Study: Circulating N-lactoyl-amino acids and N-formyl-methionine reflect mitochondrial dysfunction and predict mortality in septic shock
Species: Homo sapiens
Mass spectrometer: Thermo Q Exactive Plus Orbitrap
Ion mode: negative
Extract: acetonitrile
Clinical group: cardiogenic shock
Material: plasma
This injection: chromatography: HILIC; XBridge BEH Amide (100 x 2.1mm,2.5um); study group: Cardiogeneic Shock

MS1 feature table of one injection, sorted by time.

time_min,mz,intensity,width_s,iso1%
2.57,130.087,5.0e4,17,-
2.57,616.280,4.8e4,11,-
2.57,259.039,4.7e4,8,-
2.57,164.002,4.6e4,11,-
2.57,141.056,4.5e4,9,-
2.57,288.055,4.2e4,6,-
2.57,136.991,4.0e4,32,-
2.57,125.061,3.7e4,11,-
2.59,251.013,7.5e5,14,13
2.59,530.063,7.5e5,10,27
2.59,206.082,7.4e5,12,16
2.59,471.242,6.8e5,10,34
2.59,289.617,6.3e5,9,38
2.59,167.028,6.0e5,12,-
2.59,76.970,4.8e5,11,-
2.59,305.161,4.6e5,12,15
2.59,103.015,3.7e5,9,-
2.59,209.046,3.7e5,12,10
2.59,277.051,3.4e5,14,-
2.59,196.994,3.1e5,11,-
2.59,293.176,2.3e5,15,-
2.59,88.004,2.2e5,11,-
2.59,317.124,2.2e5,12,-
2.59,315.136,2.2e5,10,37
2.59,207.023,2.2e5,14,-
2.59,495.260,1.9e5,12,35
2.59,127.008,1.8e5,12,-
2.59,548.094,1.7e5,10,30
2.59,95.980,1.7e5,12,-
2.59,214.094,1.6e5,10,-
2.59,325.184,1.5e5,12,-
2.59,216.124,1.5e5,14,-
2.59,201.113,1.3e5,11,-
2.59,283.109,1.3e5,14,-
2.59,280.622,1.3e5,7,-
2.59,262.620,1.2e5,12,-
2.59,512.015,1.2e5,12,-
2.59,187.098,1.1e5,15,-
2.59,214.109,1.1e5,15,-
2.59,122.976,1.1e5,21,-
